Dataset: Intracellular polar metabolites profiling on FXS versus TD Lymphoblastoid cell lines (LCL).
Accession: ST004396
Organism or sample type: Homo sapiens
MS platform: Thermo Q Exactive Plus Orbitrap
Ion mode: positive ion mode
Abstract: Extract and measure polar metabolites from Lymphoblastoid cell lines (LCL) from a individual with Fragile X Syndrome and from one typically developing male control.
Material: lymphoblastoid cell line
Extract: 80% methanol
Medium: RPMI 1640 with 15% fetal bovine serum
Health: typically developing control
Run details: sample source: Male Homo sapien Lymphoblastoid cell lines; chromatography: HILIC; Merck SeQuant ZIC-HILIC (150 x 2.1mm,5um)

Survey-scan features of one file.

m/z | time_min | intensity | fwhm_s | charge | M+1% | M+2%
196.073 | 7.63 | 1.6e5 | 19 | - | - | -
554.056 | 7.63 | 6.9e4 | 14 | - | - | -
124.034 | 7.63 | 5.5e4 | 9 | - | - | -
603.065 | 7.63 | 4.8e4 | 13 | - | - | -
232.043 | 7.63 | 4.3e4 | 13 | - | - | -
723.051 | 7.63 | 3.4e4 | 12 | - | - | -
147.113 | 7.63 | 2.8e4 | 17 | - | - | -
741.097 | 7.63 | 2.7e4 | 14 | - | - | -
337.050 | 7.63 | 2.4e4 | 10 | - | - | -
501.054 | 7.65 | 3.5e5 | 14 | - | - | -
393.050 | 7.65 | 3.1e5 | 13 | - | - | -
442.059 | 7.65 | 2.4e5 | 13 | - | - | -
395.047 | 7.65 | 1.4e5 | 14 | - | - | -
721.055 | 7.65 | 1.3e5 | 14 | - | - | -
389.056 | 7.65 | 1.2e5 | 14 | - | - | -
495.063 | 7.65 | 1.2e5 | 13 | - | - | -
120.064 | 7.65 | 1.1e5 | 20 | - | - | -
552.059 | 7.65 | 1.0e5 | 12 | - | - | -
156.984 | 7.65 | 1.0e5 | 32 | - | - | -
178.071 | 7.65 | 7.2e4 | 13 | - | - | -
662.060 | 7.65 | 6.4e4 | 14 | - | - | -
339.047 | 7.65 | 5.6e4 | 10 | - | - | -
556.053 | 7.65 | 4.7e4 | 10 | - | - | -
452.045 | 7.65 | 4.5e4 | 13 | - | - | -
876.070 | 7.65 | 2.1e4 | 7 | - | - | -
448.050 | 7.68 | 4.2e5 | 13 | - | - | -
179.041 | 7.68 | 4.1e5 | 14 | - | - | -
177.043 | 7.68 | 4.0e5 | 14 | - | - | -
342.044 | 7.68 | 3.9e5 | 14 | - | - | -
391.053 | 7.68 | 3.4e5 | 13 | - | - | -
497.060 | 7.68 | 3.2e5 | 14 | 1 | 8 | -
283.050 | 7.68 | 2.8e5 | 13 | - | - | -
287.044 | 7.68 | 2.8e5 | 13 | - | - | -
707.075 | 7.68 | 2.1e5 | 14 | - | - | -
503.051 | 7.68 | 1.6e5 | 14 | - | - | -
450.047 | 7.68 | 1.6e5 | 14 | - | - | -
181.037 | 7.68 | 1.3e5 | 14 | - | - | -
79.229 | 7.68 | 1.0e5 | 13 | - | - | -
344.041 | 7.68 | 9.6e4 | 14 | - | - | -
553.058 | 7.68 | 9.2e4 | 9 | - | - | -
289.041 | 7.68 | 8.8e4 | 14 | - | - | -
79.451 | 7.68 | 8.5e4 | 12 | - | - | -
658.066 | 7.68 | 8.2e4 | 13 | - | - | -
79.007 | 7.68 | 8.1e4 | 10 | - | - | -
660.063 | 7.68 | 7.8e4 | 13 | - | - | -
605.062 | 7.68 | 7.7e4 | 13 | - | - | -
505.048 | 7.68 | 5.6e4 | 10 | - | - | -
550.062 | 7.68 | 5.5e4 | 10 | - | - | -
551.061 | 7.68 | 5.1e4 | 10 | - | - | -
609.057 | 7.68 | 4.8e4 | 12 | - | - | -
230.046 | 7.68 | 4.5e4 | 10 | - | - | -
79.673 | 7.68 | 4.2e4 | 12 | - | - | -
656.069 | 7.68 | 3.8e4 | 13 | - | - | -
78.785 | 7.68 | 3.8e4 | 7 | - | - | -
819.072 | 7.68 | 3.7e4 | 9 | - | - | -
447.051 | 7.68 | 3.3e4 | 10 | - | - | -
821.069 | 7.68 | 3.3e4 | 9 | - | - | -
341.044 | 7.68 | 3.3e4 | 6 | - | - | -
664.057 | 7.68 | 3.2e4 | 12 | - | - | -
874.072 | 7.68 | 3.1e4 | 9 | - | - | -
205.118 | 7.68 | 3.0e4 | 12 | - | - | -
79.895 | 7.68 | 1.8e4 | 6 | - | - | -
102.055 | 7.70 | 2.0e5 | 9 | - | - | -
194.010 | 7.70 | 1.5e5 | 27 | - | - | -
196.007 | 7.70 | 1.2e5 | 25 | - | - | -
607.059 | 7.70 | 7.9e4 | 13 | - | - | -
380.112 | 7.70 | 4.2e4 | 13 | - | - | -
158.981 | 7.70 | 2.7e4 | 23 | - | - | -
200.201 | 7.70 | 1.9e4 | 14 | - | - | -
74.061 | 7.73 | 4.4e5 | 6 | - | - | -
310.113 | 7.73 | 2.5e5 | 9 | 1 | 14 | -
292.102 | 7.73 | 1.2e5 | 10 | - | - | -
121.069 | 7.73 | 1.1e5 | 9 | - | - | -
200.007 | 7.73 | 7.9e4 | 26 | - | - | -
191.103 | 7.73 | 7.4e4 | 10 | - | - | -
97.029 | 7.73 | 4.8e4 | 9 | - | - | -
121.101 | 7.73 | 2.4e4 | 20 | - | - | -
366.132 | 7.75 | 2.6e5 | 7 | - | - | -
198.011 | 7.75 | 1.9e5 | 30 | - | - | -
162.076 | 7.75 | 9.3e4 | 9 | - | - | -
78.034 | 7.75 | 6.0e4 | 16 | - | - | -
152.983 | 7.75 | 5.6e4 | 22 | - | - | -
198.965 | 7.75 | 4.9e4 | 35 | - | - | -
302.071 | 7.75 | 4.7e4 | 9 | - | - | -
85.029 | 7.75 | 4.4e4 | 9 | - | - | -
297.242 | 7.75 | 3.9e4 | 14 | - | - | -
133.074 | 7.77 | 4.3e5 | 6 | - | - | -
239.139 | 7.77 | 3.8e5 | 13 | 1 | 17 | -
194.102 | 7.77 | 3.0e5 | 24 | - | - | -
114.066 | 7.77 | 2.4e5 | 6 | - | - | -
290.134 | 7.77 | 1.4e5 | 9 | - | - | -
212.086 | 7.77 | 1.3e5 | 42 | - | - | -
132.052 | 7.77 | 1.2e5 | 7 | - | - | -
196.064 | 7.77 | 1.1e5 | 10 | - | - | -
98.060 | 7.77 | 8.3e4 | 19 | - | - | -
184.030 | 7.77 | 7.2e4 | 27 | - | - | -
161.092 | 7.77 | 6.5e4 | 11 | - | - | -
401.214 | 7.77 | 6.1e4 | 6 | - | - | -
383.217 | 7.77 | 4.7e4 | 13 | - | - | -
187.108 | 7.77 | 4.1e4 | 16 | - | - | -
199.108 | 7.77 | 3.2e4 | 9 | - | - | -
176.092 | 7.80 | 4.2e5 | 7 | - | - | -
251.124 | 7.80 | 4.0e5 | 9 | - | - | -
666.132 | 7.80 | 3.1e5 | 14 | 1 | 32 | -
164.029 | 7.80 | 2.6e5 | 9 | - | - | -
335.094 | 7.80 | 1.5e5 | 6 | - | - | -
950.930 | 7.80 | 1.5e5 | 4 | - | - | -
182.033 | 7.80 | 1.3e5 | 46 | - | - | -
263.074 | 7.80 | 1.3e5 | 6 | - | - | -
950.708 | 7.80 | 1.1e5 | 10 | 3 | 168 | -
381.079 | 7.80 | 7.4e4 | 19 | - | - | -
375.198 | 7.80 | 7.1e4 | 9 | - | - | -
349.117 | 7.80 | 6.8e4 | 17 | - | - | -
237.164 | 7.80 | 6.1e4 | 68 | - | - | -
217.158 | 7.80 | 4.3e4 | 11 | - | - | -
101.060 | 7.80 | 3.6e4 | 13 | - | - | -
250.051 | 7.82 | 3.8e5 | 20 | - | - | -
132.059 | 7.82 | 2.3e5 | 7 | - | - | -
343.153 | 7.82 | 1.5e5 | 13 | - | - | -
132.096 | 7.82 | 1.3e5 | 6 | - | - | -
241.154 | 7.82 | 1.1e5 | 30 | - | - | -
129.139 | 7.82 | 9.2e4 | 7 | - | - | -
98.097 | 7.82 | 8.3e4 | 87 | - | - | -
147.055 | 7.82 | 7.4e4 | 20 | - | - | -
180.062 | 7.82 | 7.0e4 | 6 | - | - | -
166.086 | 7.82 | 6.1e4 | 9 | - | - | -
206.147 | 7.82 | 5.5e4 | 61 | - | - | -
239.128 | 7.82 | 4.9e4 | 11 | - | - | -
93.070 | 7.82 | 4.3e4 | 11 | - | - | -
284.197 | 7.85 | 1.0e5 | 20 | - | - | -
167.107 | 7.85 | 9.8e4 | 24 | - | - | -
100.040 | 7.85 | 6.0e4 | 21 | - | - | -
232.169 | 7.85 | 4.3e4 | 14 | - | - | -
284.207 | 7.87 | 3.1e5 | 9 | - | - | -
136.048 | 7.87 | 2.2e5 | 10 | - | - | -
215.154 | 7.87 | 1.5e5 | 16 | - | - | -
178.059 | 7.87 | 1.4e5 | 16 | - | - | -
87.079 | 7.87 | 1.4e5 | 14 | - | - | -
172.133 | 7.87 | 9.8e4 | 16 | - | - | -
99.092 | 7.87 | 9.6e4 | 23 | - | - | -
576.193 | 7.87 | 9.5e4 | 16 | - | - | -
217.105 | 7.87 | 9.4e4 | 10 | - | - | -
223.154 | 7.87 | 8.3e4 | 21 | - | - | -
72.056 | 7.87 | 8.2e4 | 13 | - | - | -
70.066 | 7.87 | 8.1e4 | 16 | - | - | -
213.160 | 7.87 | 7.9e4 | 11 | - | - | -
176.029 | 7.87 | 7.8e4 | 6 | - | - | -
106.029 | 7.87 | 7.5e4 | 30 | - | - | -
89.108 | 7.87 | 7.0e4 | 20 | - | - | -
436.342 | 7.87 | 6.0e4 | 16 | - | - | -
192.138 | 7.87 | 5.5e4 | 19 | - | - | -
119.090 | 7.87 | 4.8e4 | 10 | - | - | -
120.102 | 7.89 | 4.0e5 | 10 | - | - | -
263.146 | 7.89 | 3.8e5 | 10 | - | - | -
154.059 | 7.89 | 3.5e5 | 10 | - | - | -
336.087 | 7.89 | 3.4e5 | 13 | - | - | -
87.064 | 7.89 | 1.9e5 | 14 | - | - | -
170.033 | 7.89 | 1.6e5 | 10 | - | - | -
297.057 | 7.89 | 1.1e5 | 14 | - | - | -
142.134 | 7.89 | 9.5e4 | 24 | - | - | -
314.269 | 7.89 | 8.1e4 | 17 | - | - | -
126.091 | 7.89 | 7.5e4 | 21 | - | - | -
180.102 | 7.89 | 6.2e4 | 21 | - | - | -
117.066 | 7.89 | 5.9e4 | 20 | - | - | -
389.179 | 7.92 | 2.9e5 | 10 | - | - | -
537.195 | 7.92 | 2.0e5 | 7 | - | - | -
491.180 | 7.92 | 1.5e5 | 13 | - | - | -
361.087 | 7.92 | 1.2e5 | 11 | - | - | -
132.817 | 7.92 | 9.9e4 | 13 | - | - | -
269.094 | 7.92 | 9.2e4 | 7 | - | - | -
276.119 | 7.92 | 7.2e4 | 7 | - | - | -
180.044 | 7.92 | 6.8e4 | 20 | - | - | -
115.051 | 7.92 | 6.8e4 | 17 | - | - | -
186.112 | 7.92 | 6.4e4 | 23 | - | - | -
112.112 | 7.92 | 5.5e4 | 19 | - | - | -
309.137 | 7.92 | 5.3e4 | 19 | - | - | -
87.056 | 7.92 | 4.9e4 | 16 | - | - | -
78.034 | 7.92 | 4.5e4 | 16 | - | - | -
284.106 | 7.94 | 3.3e5 | 13 | - | - | -
130.050 | 7.94 | 3.3e5 | 7 | - | - | -
131.082 | 7.94 | 2.0e5 | 11 | - | - | -
259.107 | 7.94 | 1.8e5 | 14 | - | - | -
131.342 | 7.94 | 1.1e5 | 11 | - | - | -
110.060 | 7.94 | 1.1e5 | 24 | - | - | -
144.102 | 7.94 | 9.3e4 | 20 | - | - | -
98.072 | 7.94 | 9.2e4 | 16 | - | - | -
158.081 | 7.94 | 8.8e4 | 24 | - | - | -
164.092 | 7.94 | 8.1e4 | 19 | - | - | -
124.999 | 7.94 | 6.4e4 | 16 | - | - | -
170.118 | 7.94 | 5.8e4 | 19 | - | - | -
128.107 | 7.94 | 5.7e4 | 23 | - | - | -
622.207 | 7.94 | 5.4e4 | 10 | - | - | -
88.087 | 7.94 | 4.2e4 | 11 | - | - | -
71.073 | 7.94 | 4.2e4 | 6 | - | - | -
362.083 | 7.96 | 3.3e5 | 16 | - | - | -
388.342 | 7.96 | 1.4e5 | 24 | - | - | -
194.078 | 7.96 | 1.2e5 | 9 | - | - | -
141.051 | 7.96 | 1.1e5 | 50 | - | - | -
283.110 | 7.96 | 8.7e4 | 10 | - | - | -
221.018 | 7.96 | 8.1e4 | 13 | - | - | -
